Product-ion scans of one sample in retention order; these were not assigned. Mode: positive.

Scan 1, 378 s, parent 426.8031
m/e	height
90.056	505
241.149	201
259.159	201
266.179	683
284.190	983
302.201	710
310.169	837
328.180	1000
329.182	215
346.191	284

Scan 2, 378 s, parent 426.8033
m/e	height
90.056	452
259.159	174
266.180	603
284.190	874
302.201	773
310.170	816
311.172	187
328.181	1000
329.185	187
346.190	224

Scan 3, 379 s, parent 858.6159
m/e	height
316.187	1000
317.190	164
318.192	19
587.400	17
757.471	28
758.476	73
759.477	23

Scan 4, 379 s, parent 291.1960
m/e	height
95.088	132
223.135	301
241.148	275
243.163	183
254.213	169
259.158	201
264.167	121
266.180	711
267.183	154
284.190	1000

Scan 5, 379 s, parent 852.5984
m/e	height
310.170	70
311.127	202
316.186	708
328.181	130
581.384	585
582.388	191
752.515	151
753.518	77
757.470	1000
758.474	387

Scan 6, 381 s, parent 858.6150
m/e	height
133.086	10
311.128	12
316.187	1000
317.190	158
318.194	17
587.398	20
757.469	53
758.475	132
759.480	43

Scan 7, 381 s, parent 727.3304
m/e	height
133.086	11
277.217	14
294.206	14
313.274	161
314.278	22
436.281	13
454.293	36
626.394	17
627.398	22
727.331	1000

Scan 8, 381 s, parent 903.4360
m/e	height
177.112	10
277.217	13
316.187	25
609.390	37
610.384	13
801.496	41
802.503	140
803.503	93
804.497	22
903.436	1000

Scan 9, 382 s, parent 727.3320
m/e	height
133.086	25
277.216	20
313.273	148
314.280	29
316.186	31
454.291	37
459.343	15
609.378	18
627.391	17
727.331	1000

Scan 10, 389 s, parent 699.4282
m/e	height
133.088	19
263.197	13
311.122	17
593.347	21
696.386	56
697.410	41
699.428	1000

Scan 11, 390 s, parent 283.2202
m/e	height
114.025	113
127.035	24
281.296	47
283.221	1000

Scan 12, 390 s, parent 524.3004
m/e	height
98.986	131
121.105	67
149.135	53
155.010	122
173.020	132
265.251	110
339.289	1000
340.293	264
352.285	118
478.279	110

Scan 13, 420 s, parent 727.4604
m/e	height
133.087	8
724.508	6
727.459	1000

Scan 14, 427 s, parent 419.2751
m/e	height
137.059	123
155.010	23
165.092	32
177.093	24
187.146	30
293.132	30
321.209	34
339.219	71
357.236	45
419.278	1000

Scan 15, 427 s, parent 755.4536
m/e	height
89.062	19
133.085	33
177.121	20
233.191	20
234.191	17
277.219	27
345.239	28
459.245	16
752.527	17
755.454	1000

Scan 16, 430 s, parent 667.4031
m/e	height
89.058	16
133.088	24
165.091	10
277.217	38
278.225	10
339.287	15
345.238	15
647.443	21
664.448	26
667.402	1000

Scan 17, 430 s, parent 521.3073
m/e	height
128.951	21
184.072	109
324.902	20
519.331	29
521.308	1000

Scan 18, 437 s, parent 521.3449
m/e	height
184.074	173
186.087	18
341.311	23
481.367	33
519.334	77
521.345	1000

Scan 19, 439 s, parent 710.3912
m/e	height
133.086	18
177.113	21
233.189	24
277.214	40
651.409	16
652.402	20
707.447	51
708.452	25
708.493	23
710.391	1000

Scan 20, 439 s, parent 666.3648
m/e	height
86.006	17
121.066	14
130.031	12
133.086	21
174.056	13
233.193	15
607.385	14
663.426	58
664.417	19
666.366	1000

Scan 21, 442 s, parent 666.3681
m/e	height
133.084	61
233.191	60
277.227	74
434.759	43
663.430	186
664.428	52
666.363	1000

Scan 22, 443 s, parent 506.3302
m/e	height
208.043	68
209.045	19
249.078	20
488.320	1000
489.325	315
490.322	146

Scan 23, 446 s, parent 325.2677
m/e	height
114.028	28
115.034	13
127.029	15
325.268	1000

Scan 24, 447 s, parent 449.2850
m/e	height
194.030	71
337.162	48
344.051	89
346.050	81
362.062	58
430.122	74
430.239	293
431.249	94
447.273	49
449.287	1000

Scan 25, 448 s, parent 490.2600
m/e	height
89.060	36
261.103	30
431.278	87
487.360	133
488.358	62
490.259	1000

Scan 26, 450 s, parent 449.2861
m/e	height
80.948	99
195.035	76
344.047	218
346.047	100
430.122	128
430.242	229
446.232	347
447.243	145
447.309	458
449.286	1000

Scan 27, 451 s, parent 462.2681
m/e	height
165.093	25
196.044	25
208.044	442
209.049	81
210.041	21
444.196	25
444.257	805
445.262	256
446.262	63
462.268	1000

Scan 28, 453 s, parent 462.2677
m/e	height
181.031	36
208.044	480
209.046	93
341.289	38
444.257	838
445.260	359
446.263	51
462.267	1000

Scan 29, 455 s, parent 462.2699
m/e	height
103.077	148
200.065	158
208.043	995
209.043	171
223.065	378
225.046	363
281.050	425
349.163	232
444.259	1000
445.274	205

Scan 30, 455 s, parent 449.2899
m/e	height
82.946	52
136.075	139
165.058	78
344.049	108
346.050	45
362.067	45
430.120	146
447.309	456
449.288	1000

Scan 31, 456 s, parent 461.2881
m/e	height
128.954	27
207.033	30
208.043	65
223.063	54
225.042	77
281.051	58
299.062	40
444.258	156
445.263	51
461.289	1000

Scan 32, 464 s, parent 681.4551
m/e	height
681.456	1000

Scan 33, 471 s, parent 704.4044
m/e	height
129.091	172
133.089	48
209.117	50
277.218	83
449.292	64
643.998	50
700.463	125
701.472	312
702.482	132
704.407	1000

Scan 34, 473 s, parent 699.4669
m/e	height
129.091	67
233.193	29
657.402	30
699.468	1000

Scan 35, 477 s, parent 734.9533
m/e	height
89.062	30
133.086	29
221.141	25
233.189	26
306.290	36
307.267	21
438.310	26
554.327	37
731.441	25
734.952	1000

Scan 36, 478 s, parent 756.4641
m/e	height
133.085	69
177.109	43
554.337	55
712.433	64
712.932	88
713.435	76
756.463	1000

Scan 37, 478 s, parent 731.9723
m/e	height
87.045	463
89.062	726
165.092	1000
308.092	823
437.299	726
554.341	561
555.339	738
690.928	549
729.457	799

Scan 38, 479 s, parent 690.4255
m/e	height
89.059	27
133.086	36
147.081	23
177.112	22
239.110	26
277.217	29
552.545	21
554.333	21
687.463	25
690.425	1000

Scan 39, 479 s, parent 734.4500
m/e	height
133.087	72
162.024	136
165.092	400
179.049	407
233.059	73
291.066	49
308.091	755
690.417	108
690.921	100
734.450	1000

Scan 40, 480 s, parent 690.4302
m/e	height
133.088	42
307.269	15
550.555	15
551.569	14
687.463	14
690.429	1000

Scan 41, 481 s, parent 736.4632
m/e	height
162.024	139
165.093	473
179.050	583
233.062	241
306.278	78
308.094	1000
309.095	116
310.096	102
734.456	265
734.958	208

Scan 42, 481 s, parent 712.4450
m/e	height
80.948	49
133.088	54
668.425	141
668.917	116
712.440	1000

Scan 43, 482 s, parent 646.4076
m/e	height
89.061	17
133.089	24
177.117	12
200.104	11
285.149	11
519.268	14
643.403	25
644.034	14
646.407	1000

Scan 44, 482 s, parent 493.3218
m/e	height
165.094	122
307.115	64
363.178	51
493.320	1000

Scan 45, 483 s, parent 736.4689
m/e	height
162.026	95
165.093	472
179.052	618
181.049	65
233.065	296
306.282	171
308.096	1000
309.101	127
734.469	302
734.960	166

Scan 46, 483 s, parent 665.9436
m/e	height
89.063	909
133.086	784
171.070	329
277.224	662
624.396	1000
624.897	390

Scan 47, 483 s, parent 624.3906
m/e	height
393.975	27
413.978	19
415.976	19
455.990	25
476.000	27
477.992	48
540.011	128
558.020	33
622.034	1000
624.389	72

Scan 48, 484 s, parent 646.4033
m/e	height
133.089	40
644.017	35
646.402	1000

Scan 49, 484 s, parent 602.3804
m/e	height
128.956	22
133.088	16
599.386	23
602.376	1000

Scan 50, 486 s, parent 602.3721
m/e	height
133.087	47
485.364	53
602.371	1000

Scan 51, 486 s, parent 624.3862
m/e	height
393.971	30
413.977	15
415.974	16
455.987	19
475.994	22
477.989	41
540.007	106
558.019	31
622.029	1000
624.385	22

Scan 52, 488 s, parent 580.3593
m/e	height
89.060	39
580.357	1000

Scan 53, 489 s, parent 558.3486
m/e	height
128.953	54
213.109	36
555.333	49
558.345	1000

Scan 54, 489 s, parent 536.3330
m/e	height
120.969	153
164.009	153
497.272	72
536.332	1000

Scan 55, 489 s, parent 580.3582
m/e	height
580.361	1000

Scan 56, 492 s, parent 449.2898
m/e	height
165.090	66
344.047	132
362.059	100
430.116	63
431.127	57
446.350	144
447.349	60
449.288	1000

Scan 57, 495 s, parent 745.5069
m/e	height
124.081	6
148.005	11
309.281	23
310.281	23
311.283	8
464.288	6
466.302	6
485.350	6
745.508	1000

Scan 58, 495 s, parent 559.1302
m/e	height
223.063	82
225.054	129
285.005	77
299.069	71
301.063	69
301.212	240
355.069	77
357.069	125
358.068	69
559.132	1000

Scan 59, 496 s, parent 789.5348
m/e	height
89.060	21
148.005	26
210.117	18
486.265	38
502.256	40
786.527	18
789.533	1000

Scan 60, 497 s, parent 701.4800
m/e	height
184.073	108
185.074	7
306.282	6
309.278	6
310.283	10
311.285	7
701.480	1000

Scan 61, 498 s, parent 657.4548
m/e	height
309.281	9
311.285	8
377.240	12
657.455	1000

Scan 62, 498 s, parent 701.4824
m/e	height
184.074	165
310.283	18
327.224	9
566.567	8
573.385	36
698.441	9
699.520	9
701.482	1000

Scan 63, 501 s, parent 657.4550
m/e	height
309.270	19
327.219	20
377.241	24
379.161	20
655.423	20
657.455	1000

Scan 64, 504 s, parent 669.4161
m/e	height
297.279	28
313.276	41
327.235	50
667.405	30
669.417	1000

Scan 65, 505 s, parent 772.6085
m/e	height
255.211	339
665.543	138
694.574	248
712.589	1000
713.591	575
714.595	141
754.598	202
755.605	113
770.553	182
772.607	802

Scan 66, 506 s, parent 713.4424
m/e	height
89.062	40
255.213	183
327.245	43
381.298	100
537.463	97
676.558	49
676.595	68
677.549	45
694.581	69
713.445	1000

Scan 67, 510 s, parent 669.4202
m/e	height
323.296	69
669.419	1000

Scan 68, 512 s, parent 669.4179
m/e	height
313.275	52
434.251	32
667.411	76
669.421	1000

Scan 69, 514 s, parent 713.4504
m/e	height
255.212	45
304.266	49
385.236	39
514.342	45
694.579	180
695.589	56
711.424	107
711.536	39
711.931	67
713.446	1000

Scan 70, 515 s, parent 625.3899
m/e	height
393.973	29
455.988	24
475.994	29
477.991	38
540.006	119
541.008	23
558.019	35
622.029	1000
623.032	263
625.394	65

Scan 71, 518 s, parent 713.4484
m/e	height
133.088	46
165.093	37
255.216	42
277.221	43
304.263	41
694.578	110
695.587	156
711.433	82
711.941	112
713.446	1000

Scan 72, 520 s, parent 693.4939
m/e	height
277.213	45
308.317	32
313.274	33
625.387	31
676.578	29
690.426	197
690.928	151
691.417	57
691.514	46
693.490	1000

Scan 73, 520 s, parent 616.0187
m/e	height
269.998	303
393.970	387
415.974	315
475.996	387
477.989	559
540.006	826
558.013	408
616.015	1000

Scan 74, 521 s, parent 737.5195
m/e	height
117.094	32
133.091	46
277.219	35
306.279	127
307.289	35
321.254	31
734.467	42
735.982	36
737.515	1000

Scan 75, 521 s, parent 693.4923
m/e	height
226.253	26
268.275	66
278.217	34
690.422	108
690.925	92
691.427	61
693.491	1000

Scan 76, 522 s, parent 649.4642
m/e	height
226.253	47
233.188	26
277.215	28
327.225	30
546.834	42
646.402	167
646.891	111
647.397	44
647.906	27
649.464	1000

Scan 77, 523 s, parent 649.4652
m/e	height
121.065	37
226.251	28
268.269	33
277.217	31
581.356	28
612.514	35
646.401	156
646.897	101
647.406	66
649.467	1000

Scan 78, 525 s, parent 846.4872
m/e	height
233.190	75
790.489	38
801.504	51
814.487	49
814.994	41
843.560	45
843.990	97
844.488	50
844.568	48
846.489	1000

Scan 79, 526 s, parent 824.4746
m/e	height
233.190	56
277.221	40
566.553	27
669.411	28
792.485	36
801.498	34
821.989	45
822.503	24
822.546	19
824.475	1000

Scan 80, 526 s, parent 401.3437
m/e	height
71.087	444
119.085	607
136.121	635
175.114	798
184.891	736
213.166	438
243.174	478
293.135	747
383.335	1000
401.342	657

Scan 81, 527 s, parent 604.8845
m/e	height
184.077	50
233.188	62
254.213	76
502.815	57
503.310	56
601.888	84
602.374	249
602.872	250
603.374	97
604.887	1000

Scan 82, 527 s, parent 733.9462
m/e	height
89.060	121
133.087	166
165.092	194
184.074	118
233.188	101
268.276	93
309.263	96
313.281	92
703.434	106
733.941	1000

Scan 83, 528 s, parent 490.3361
m/e	height
208.044	124
209.048	27
264.107	12
472.265	19
472.325	1000
473.328	359
474.327	67
475.327	12
490.331	17

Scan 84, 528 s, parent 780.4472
m/e	height
121.067	23
233.192	48
277.218	36
357.276	19
637.370	22
713.443	21
757.469	33
777.970	29
778.469	39
780.447	1000

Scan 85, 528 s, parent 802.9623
m/e	height
233.191	65
277.214	45
713.446	36
757.470	31
758.480	25
770.473	34
799.976	38
800.481	53
800.963	31
802.962	1000

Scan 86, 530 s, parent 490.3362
m/e	height
208.042	123
209.046	17
472.325	1000
473.328	335
474.326	98
488.326	11
490.336	19

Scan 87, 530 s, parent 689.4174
m/e	height
233.191	60
277.215	73
405.204	37
407.212	31
645.889	31
668.551	34
685.404	28
686.408	36
687.461	30
689.416	1000

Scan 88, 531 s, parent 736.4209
m/e	height
233.190	51
277.218	40
451.229	13
669.421	34
704.940	17
713.447	37
714.454	17
733.946	18
734.448	15
736.421	1000

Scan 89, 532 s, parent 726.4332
m/e	height
233.189	99
234.196	29
277.219	83
337.256	47
412.282	64
645.388	37
713.441	53
714.444	47
723.959	29
726.434	1000

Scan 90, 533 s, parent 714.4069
m/e	height
121.067	14
233.191	40
277.216	39
625.391	18
669.416	42
670.423	20
682.920	16
711.930	15
712.420	22
714.408	1000

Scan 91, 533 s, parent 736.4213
m/e	height
147.081	18
233.191	61
277.218	34
669.417	32
704.429	20
704.939	24
713.446	46
733.940	20
734.441	26
736.420	1000

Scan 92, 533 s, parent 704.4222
m/e	height
121.064	42
133.087	40
184.074	113
233.191	96
277.217	130
278.217	27
669.423	53
670.427	36
701.931	21
704.422	1000

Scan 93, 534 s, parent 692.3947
m/e	height
147.082	13
233.190	48
277.218	29
625.392	29
626.397	13
660.406	16
669.417	50
670.427	14
690.414	14
692.394	1000

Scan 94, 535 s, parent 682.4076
m/e	height
89.062	23
121.069	25
133.085	41
165.092	26
233.190	30
277.219	31
451.236	29
625.389	26
669.421	71
682.410	1000

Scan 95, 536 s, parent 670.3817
m/e	height
147.081	14
233.191	49
277.217	20
451.231	10
581.370	17
625.396	33
626.394	12
638.398	17
638.899	13
670.381	1000

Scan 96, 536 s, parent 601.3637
m/e	height
89.061	16
121.067	19
133.087	11
233.191	17
277.216	13
334.244	13
355.210	13
545.296	18
599.446	13
601.365	1000

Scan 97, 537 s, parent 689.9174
m/e	height
89.063	265
121.065	320
233.191	633
277.219	776
355.263	524
625.393	601
648.366	292
660.910	489
669.416	1000
670.423	384

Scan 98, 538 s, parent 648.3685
m/e	height
121.066	15
233.191	43
277.217	20
407.205	13
493.320	15
537.343	17
581.365	29
625.393	46
626.398	19
648.367	1000

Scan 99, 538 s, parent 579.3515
m/e	height
165.092	12
233.192	31
277.220	22
311.196	11
407.213	10
576.396	12
577.396	10
579.351	1000

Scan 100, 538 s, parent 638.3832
m/e	height
121.066	44
147.081	30
233.192	35
234.196	21
277.219	47
581.369	22
625.386	59
626.395	35
635.147	21
638.382	1000

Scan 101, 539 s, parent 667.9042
m/e	height
233.192	601
277.217	407
282.292	286
313.281	247
524.504	1000
581.364	314
599.428	364
625.393	541
626.401	300
638.396	266

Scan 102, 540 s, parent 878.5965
m/e	height
254.212	19
255.216	11
298.241	7
878.597	1000

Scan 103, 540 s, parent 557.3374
m/e	height
121.067	38
147.117	19
184.890	40
223.061	21
236.238	73
237.243	46
277.214	31
308.323	23
355.063	20
557.338	1000

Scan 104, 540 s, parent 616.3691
m/e	height
233.195	42
277.216	45
393.972	58
455.991	51
475.996	75
477.990	86
540.004	179
558.025	71
581.374	46
616.368	1000

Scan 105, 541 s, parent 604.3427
m/e	height
233.191	36
277.216	22
407.208	10
449.290	17
493.316	15
537.339	19
572.360	11
581.367	46
582.372	13
604.342	1000

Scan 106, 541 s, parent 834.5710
m/e	height
254.213	11
255.214	7
769.488	6
834.571	1000

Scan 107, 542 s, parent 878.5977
m/e	height
254.215	24
255.215	11
299.244	7
536.498	14
554.520	6
675.453	9
858.606	7
874.567	7
875.580	10
878.597	1000

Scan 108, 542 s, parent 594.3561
m/e	height
80.952	21
109.102	26
121.067	36
142.939	49
233.187	50
255.211	44
277.217	32
559.467	20
581.371	79
594.355	1000

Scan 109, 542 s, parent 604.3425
m/e	height
121.065	17
233.191	39
277.215	17
449.288	32
493.320	24
494.320	16
537.341	41
581.368	51
582.373	26
604.341	1000

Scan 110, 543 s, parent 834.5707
m/e	height
254.214	11
255.219	8
769.486	9
814.595	5
834.571	1000

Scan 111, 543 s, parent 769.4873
m/e	height
148.005	130
254.213	625
255.216	66
298.239	186
488.281	277
491.259	182
519.291	83
586.394	116
766.505	75
769.485	1000

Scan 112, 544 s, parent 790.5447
m/e	height
254.213	8
255.215	6
790.544	1000

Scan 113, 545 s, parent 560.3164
m/e	height
121.065	16
149.098	15
165.095	22
233.191	31
277.215	23
449.292	35
493.311	53
494.322	17
537.340	62
560.315	1000

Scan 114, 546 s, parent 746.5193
m/e	height
148.005	8
488.281	10
746.518	1000

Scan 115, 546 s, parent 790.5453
m/e	height
164.922	6
254.212	9
255.219	5
298.237	5
339.288	13
510.268	9
770.574	6
790.544	1000

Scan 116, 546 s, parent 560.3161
m/e	height
121.065	37
184.889	36
233.194	40
279.234	23
405.256	22
449.292	46
475.307	29
537.338	54
538.349	31
560.316	1000

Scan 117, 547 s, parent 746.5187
m/e	height
148.005	14
254.213	6
466.297	7
488.276	11
493.314	6
746.518	1000

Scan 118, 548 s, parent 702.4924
m/e	height
255.215	6
412.286	8
702.492	1000

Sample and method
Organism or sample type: Homo sapiens
MS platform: maXis
Study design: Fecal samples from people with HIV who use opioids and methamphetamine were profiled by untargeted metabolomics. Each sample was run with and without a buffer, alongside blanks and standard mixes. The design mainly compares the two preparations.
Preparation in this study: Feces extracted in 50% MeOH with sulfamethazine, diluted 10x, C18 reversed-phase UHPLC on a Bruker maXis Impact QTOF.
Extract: 50% methanol
Clinical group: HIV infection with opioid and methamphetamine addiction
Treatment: with buffer
Method: C18 RP-UHPLC, Bruker maXis Impact
Material: feces
Dataset: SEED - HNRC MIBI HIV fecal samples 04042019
